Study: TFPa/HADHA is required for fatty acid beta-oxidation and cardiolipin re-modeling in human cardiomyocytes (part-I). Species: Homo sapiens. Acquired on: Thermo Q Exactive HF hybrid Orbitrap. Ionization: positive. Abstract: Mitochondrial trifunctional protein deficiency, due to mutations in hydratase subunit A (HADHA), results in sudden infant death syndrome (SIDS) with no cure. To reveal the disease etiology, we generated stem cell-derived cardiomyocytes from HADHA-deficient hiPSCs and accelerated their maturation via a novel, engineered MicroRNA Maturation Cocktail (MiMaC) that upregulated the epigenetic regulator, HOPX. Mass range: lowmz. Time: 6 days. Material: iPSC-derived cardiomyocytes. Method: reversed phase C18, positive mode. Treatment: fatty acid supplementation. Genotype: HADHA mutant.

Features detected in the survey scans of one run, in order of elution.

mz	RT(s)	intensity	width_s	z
436.3420	661	2.5e5	16	-
149.0175	661	2.4e5	13	-
254.8238	661	1.5e5	3	-
429.2402	661	1.5e5	3	-
214.0801	661	1.1e6	16	-
1011.8349	661	5.9e5	3	1
323.1965	661	5.7e5	17	1
149.0204	661	4.9e5	5	-
226.9513	661	3.9e5	18	-
164.1362	661	3.9e5	49	-
196.1592	661	1.6e5	7	-
1006.8793	662	1.5e6	6	1
579.2929	662	2.8e5	8	1
226.2168	662	2.0e5	5	-
1009.8895	662	1.9e5	3	-
218.9198	662	1.9e5	6	-
691.4178	662	1.7e5	4	-
891.7765	662	1.5e5	4	-
435.3217	662	2.7e5	10	-
419.3154	662	2.2e5	4	-
1034.9014	662	1.5e5	3	-
1076.9570	662	1.5e5	3	1
239.2247	663	2.4e5	16	-
214.0670	663	1.7e5	5	-
142.9964	663	1.5e5	6	-
233.1121	663	4.3e5	25	-
210.0583	663	2.4e5	16	-
217.9681	663	1.9e5	9	-
214.1467	663	1.9e5	7	-
256.8206	663	1.8e5	6	-
214.1002	663	8.5e5	8	-
214.0739	663	3.9e5	14	-
130.1645	663	3.8e5	19	-
1008.8858	664	5.5e5	8	-
130.1644	664	3.2e5	11	-
214.9521	664	2.0e5	3	-
214.1053	665	4.5e5	18	-
142.0039	665	2.4e5	8	-
213.2319	665	2.1e5	4	-
158.0299	665	1.7e5	4	-
858.7604	665	7.8e5	6	-
942.8485	665	5.7e5	4	1
912.8392	665	5.1e5	6	1
920.8616	665	3.9e5	6	-
887.8242	665	3.5e5	9	-
968.8635	665	1.9e5	4	-
909.8637	665	1.8e5	2	-
214.1017	666	9.6e5	8	-
130.1614	666	5.1e5	17	-
1032.8946	666	3.2e5	5	1
922.8791	666	1.9e6	5	1
963.9131	666	1.8e6	5	1
857.7568	666	1.6e6	6	-
1001.9289	666	1.0e6	6	-
908.8472	666	7.9e5	5	1
936.8906	666	7.5e5	6	1
935.8824	666	6.4e5	4	-
226.2110	666	6.0e5	4	-
219.7070	666	5.6e5	4	-
219.9508	666	5.1e5	4	-
899.7462	666	4.6e5	6	-
304.2105	666	4.0e5	5	-
905.9191	666	3.6e5	3	-
941.7301	666	3.1e5	5	1
214.1089	666	2.7e5	4	-
977.7749	666	2.5e5	3	-
232.7080	666	2.5e5	5	-
579.5342	667	5.4e5	4	1
219.9576	667	3.3e5	5	-
213.1967	667	1.8e5	4	-
219.7002	667	8.6e5	4	2
603.5357	667	2.9e5	3	-
921.8666	667	2.4e5	4	-
199.1803	667	2.1e5	3	-
186.0534	667	1.5e5	3	-
1000.9264	668	1.1e6	6	-
226.2038	668	9.4e5	4	2
960.8945	668	7.4e5	5	1
1014.9417	668	6.9e5	7	1
226.4546	668	5.8e5	4	-
605.5496	668	4.9e5	4	1
937.8088	668	4.2e5	12	-
226.4617	668	3.8e5	4	-
551.5034	668	3.0e5	3	-
951.9047	668	2.7e5	5	-
900.7500	668	2.5e5	4	-
934.8778	668	9.9e5	4	-
834.7911	668	8.6e5	4	1
860.8062	668	8.4e5	6	1
886.8222	668	5.4e5	9	-
925.7618	668	5.3e5	6	1
946.8785	668	5.2e5	5	1
577.5191	668	4.8e5	6	1
967.7461	668	4.8e5	4	1
1002.9333	668	4.0e5	4	-
859.7630	668	2.8e5	6	-
986.9086	669	2.4e5	3	-
865.7619	670	3.2e5	4	1
170.0964	670	2.7e5	32	-
951.7722	670	1.9e5	5	-
339.2359	670	1.9e5	5	-
839.7458	670	3.8e5	3	1
808.7753	670	2.9e5	4	1
279.1734	670	2.9e5	4	-
938.8537	670	2.3e5	3	1
1058.9101	670	1.6e5	3	-
752.7486	671	4.0e5	5	-
436.3420	671	2.7e5	3	-
210.0840	671	2.4e5	3	-
199.1809	671	1.5e5	3	-
214.9531	672	2.1e5	4	-
213.2314	672	2.1e5	5	-
214.1086	673	2.5e5	6	-
254.8238	673	1.7e5	4	-
158.9640	673	1.6e5	3	-
198.1811	673	1.5e5	3	-
369.3521	673	1.4e6	4	1
727.6362	673	1.1e6	4	1
987.8348	673	9.9e5	6	1
135.0837	673	6.0e5	15	1
750.5579	673	2.4e5	2	-
753.7520	673	2.3e5	4	-
664.4573	673	1.7e5	2	-
1052.9576	673	3.3e5	3	-
190.0498	673	1.5e5	4	-
214.0738	674	4.5e5	12	-
985.8896	674	3.5e5	5	-
210.0583	674	2.1e5	9	-
214.1014	674	9.1e5	5	-
892.8715	674	1.5e5	4	-
933.9047	675	3.0e5	6	-
198.1766	675	2.2e5	7	-
946.9162	675	2.6e5	5	1
149.0313	675	2.4e5	5	-
984.8864	676	1.0e6	6	-
815.7461	676	8.2e5	6	1
1040.9571	676	4.8e5	6	1
920.9007	676	4.6e5	3	1
889.8390	676	4.0e5	5	1
880.8684	676	3.7e5	5	1
589.5554	676	3.6e5	6	1
819.7800	676	2.8e5	4	1
214.1477	676	2.2e5	3	-
1053.9600	676	2.0e5	5	-
977.7923	676	1.8e5	5	1
894.8834	676	1.8e5	4	-
748.6967	676	1.7e5	4	-
1066.9731	676	1.6e5	7	-
867.7772	676	1.8e6	6	1
537.5239	676	1.5e6	5	1
563.5396	676	1.5e6	5	1
906.8843	676	1.0e6	5	1
1026.9425	676	9.5e5	6	1
932.9013	676	5.5e5	4	-
1009.8980	676	5.3e5	12	1
793.7632	676	2.7e5	4	-
577.5190	676	2.6e5	4	-
1012.9231	676	2.0e5	4	1
371.3154	676	1.9e5	8	-
845.7948	676	1.8e5	3	-
934.9072	676	1.5e5	3	-
153.1386	676	2.6e5	20	-
918.8473	677	2.2e5	5	1
158.1538	677	2.1e5	16	-
891.7774	677	2.0e5	3	1
866.8164	677	1.7e5	3	1
939.8560	677	1.6e5	3	-
1008.8946	677	6.3e5	12	-
892.8308	677	2.7e5	5	1
214.0682	677	1.9e5	10	-
146.0634	677	1.6e5	3	-
156.1131	678	1.2e6	101	-
912.8377	678	5.8e5	5	1
121.0284	678	4.1e5	15	-
663.4537	678	2.6e5	4	-
432.2382	678	2.0e5	3	-
280.1551	678	1.6e5	11	-
437.3457	678	1.5e5	2	-
142.9964	678	1.5e5	6	-
210.3126	679	1.8e5	3	-
917.7925	679	3.0e5	5	1
214.1012	679	9.8e5	6	-
187.0575	680	5.4e5	47	-
254.8238	680	2.2e5	10	-
323.1965	680	5.7e5	25	-
436.3420	680	2.9e5	18	-
353.2518	680	2.6e5	19	-
214.1479	680	2.0e5	7	-
196.8651	680	1.8e5	3	-
213.1598	680	1.6e5	4	-
580.2961	680	1.5e5	3	-
256.8206	681	2.6e5	10	-
214.1087	681	3.0e5	5	-
152.0473	681	2.2e5	3	-
206.8939	681	2.3e5	9	-
314.7792	681	1.6e5	9	-
225.2092	682	9.9e5	21	-
414.2695	682	7.3e5	18	-
216.9227	682	6.4e5	24	-
317.1147	682	5.0e5	19	-
213.1909	682	4.0e5	25	-
766.7645	682	3.5e5	4	-
1034.9108	682	3.4e5	6	1
210.0841	682	2.9e5	8	-
1013.8496	682	2.2e5	5	1
1039.8646	682	2.1e5	2	-
342.1677	682	1.5e5	6	-
130.1647	682	2.9e5	3	-
214.9531	682	2.3e5	5	-
213.2313	682	2.1e5	4	-
208.8911	682	1.6e5	7	-
214.0801	683	1.2e6	22	-
579.2927	683	4.2e5	11	-
130.1531	683	2.8e5	6	-
149.0165	683	2.4e5	6	-
916.8592	683	1.6e5	5	-
196.1592	683	1.6e5	3	-
149.0171	683	3.3e5	4	-
198.1766	683	2.4e5	4	-
198.8622	683	1.6e5	7	-
767.7685	684	2.1e5	4	-
888.8386	684	5.2e5	5	-
226.9512	684	4.6e5	19	-
893.7924	684	4.1e5	4	1
217.9680	684	1.7e5	8	-
941.8703	684	1.5e5	6	-
315.2104	684	1.5e5	3	-
914.8535	684	8.5e5	5	1
919.8084	684	5.1e5	5	1
214.0739	684	4.0e5	8	-
227.2063	684	3.3e5	18	-
239.2247	684	2.6e5	17	-
450.3578	684	2.0e5	9	-
691.4183	685	2.2e5	6	-
218.9198	685	1.8e5	14	-
195.1574	685	2.9e5	2	-
214.1450	686	1.7e5	2	-
135.0838	687	5.7e5	10	-
130.1660	687	2.2e5	4	-
988.9249	687	1.8e5	4	-
940.8707	688	2.1e5	3	-
948.8927	688	1.5e5	4	-
976.9265	688	1.4e6	5	1
963.8348	688	1.0e6	7	1
1002.9421	688	8.8e5	6	1
990.9413	688	7.0e5	5	1
950.9112	688	6.2e5	5	1
1016.9576	688	5.2e5	5	1
964.9247	688	4.0e5	5	1
1028.9583	688	3.4e5	6	1
132.1657	688	1.7e5	7	-
953.7919	688	1.6e5	3	1
885.7878	688	1.3e6	5	1
130.1613	688	5.7e5	8	-
124.0870	688	3.1e5	11	-
1042.9725	688	2.3e5	4	1
927.7766	688	2.0e5	5	1
962.9086	689	2.4e5	4	1
969.7616	689	1.6e5	3	-
142.0039	689	2.4e5	6	-
415.2116	689	1.6e5	5	-
338.2325	690	7.3e5	25	1
338.3414	690	3.2e5	9	-
130.1638	690	3.0e5	8	-
194.1175	690	2.3e5	5	-
304.2130	690	2.3e5	1	-
279.1359	690	1.7e5	4	-
274.2741	690	1.6e5	6	-
408.3108	690	1.5e5	3	-
492.4045	691	1.8e6	28	1
479.3924	691	1.8e6	31	1
352.2481	691	1.4e6	26	-
324.2168	691	1.2e6	26	1
211.1935	691	1.0e6	48	-
214.1018	691	8.5e5	6	-
135.0838	691	6.0e5	5	-
279.1410	691	4.6e5	47	-
862.8221	691	4.4e5	5	-
989.8505	691	4.4e5	6	1
464.3732	691	4.4e5	28	-
435.3218	691	4.3e5	2	1
888.8379	691	4.3e5	5	1
121.0285	691	4.2e5	13	-
279.1771	691	4.1e5	49	-
279.1448	691	4.0e5	25	-
579.2930	691	3.2e5	3	-
432.2381	691	2.4e5	2	-
750.5581	691	2.3e5	5	-
206.8938	691	2.0e5	3	-
867.7769	691	1.7e5	3	1
837.8094	691	1.7e5	4	-
579.5341	691	1.6e5	4	-
764.5733	691	1.5e5	5	-
371.2405	691	2.5e5	4	-
256.8207	691	2.1e5	4	-
192.0735	691	2.0e5	18	-
893.7931	691	1.8e5	2	1
537.3942	691	1.6e5	3	-
214.1053	691	4.2e5	18	-
277.9102	692	2.3e5	2	-
1015.8651	692	1.5e5	4	-
214.0322	692	2.0e5	6	-
984.8947	694	1.9e6	5	1
1010.9101	694	1.1e6	5	1
780.7839	694	5.2e5	3	1
350.2539	694	3.0e5	4	-
663.4543	694	2.7e5	2	-
808.7894	694	5.3e5	7	1
367.3358	694	2.8e5	6	-
288.2764	695	3.4e5	6	-
367.4048	695	7.7e5	5	-
737.6947	695	4.0e5	4	-
145.1012	695	3.9e5	4	-
229.1950	696	1.4e6	3	1
273.2574	696	1.2e6	4	-
205.1951	696	1.2e6	4	-
201.1636	696	9.0e5	3	-
360.8280	696	8.4e5	3	-
245.2262	696	7.7e5	4	-
751.7072	696	7.1e5	6	-
299.2732	696	6.6e5	7	-
725.7604	696	6.3e5	3	-
261.2577	696	5.6e5	3	-
131.0854	696	5.4e5	4	-
271.2419	696	5.2e5	5	-
179.1793	696	4.3e5	4	-
207.2107	696	2.3e5	4	-
214.1443	696	2.2e5	7	-
125.7352	696	1.8e5	3	-
287.2732	696	1.9e6	4	-
707.6704	696	1.8e6	6	1
233.2264	696	1.7e6	4	1
181.1758	696	1.7e6	4	2
217.1948	696	1.5e6	4	-
313.2887	696	1.4e6	5	-
181.4215	696	1.3e6	4	-
215.1793	696	1.3e6	4	-
133.1011	696	1.1e6	5	-
285.2574	696	1.1e6	5	-
301.2885	696	9.6e5	3	-
725.6242	696	9.1e5	4	-
188.0541	696	8.6e5	6	-
247.2420	696	8.2e5	6	-
163.1480	696	8.0e5	4	-
181.4265	696	7.9e5	5	-
794.7741	696	7.9e5	7	-
891.8555	696	7.5e5	5	-
840.8285	696	6.9e5	2	-
193.1951	696	6.7e5	4	-
121.1012	696	3.0e5	5	-
177.1638	696	3.0e5	2	-
231.2105	696	3.0e5	3	-
249.2576	696	2.4e5	5	-
165.1637	696	2.4e5	5	-
137.1324	696	1.9e5	6	-
125.7376	696	1.5e5	2	-
738.6997	697	2.2e5	6	-
745.6259	697	6.0e5	7	-
241.1949	697	4.3e5	4	-
780.7581	697	4.0e5	2	-
447.3468	697	5.1e5	16	-
752.7243	697	4.4e5	6	1
159.1168	697	3.6e5	4	-
187.1479	697	2.2e5	4	-
123.1168	697	1.8e5	4	-
304.2092	698	7.4e5	3	-
795.7773	698	4.1e5	7	-
565.5550	699	1.6e6	5	1
839.8260	699	1.4e6	5	-
890.8527	699	1.1e6	5	-
591.5709	699	1.0e6	5	1
934.9164	699	7.5e5	2	1
869.7929	699	6.6e5	3	1
746.6301	699	4.0e5	2	-
843.7768	699	3.8e5	3	-
908.8995	699	5.8e5	3	-
914.8521	699	4.8e5	2	-
916.8665	699	4.1e5	3	-
1036.9247	699	3.3e5	8	1
892.8604	699	3.2e5	3	-
940.8693	699	3.0e5	3	-
350.2538	699	3.0e5	2	-
663.4530	700	3.0e5	6	-
776.7272	700	2.0e5	3	-
214.1053	701	3.6e5	4	-
130.1527	701	2.5e5	2	-
214.1483	701	1.7e5	7	-
135.0837	702	5.6e5	4	-
226.9512	702	3.4e5	15	-
436.3420	702	2.5e5	13	-
218.9197	702	2.1e5	6	-
258.8179	702	1.8e5	2	-
218.0843	702	2.3e5	9	-
324.2167	703	9.1e5	27	-
206.8938	703	2.5e5	6	-
149.0140	703	1.6e5	11	-
216.9227	703	5.2e5	14	-
916.8693	703	3.5e5	4	-
942.8829	703	3.4e5	6	1
921.8228	703	2.0e5	3	1
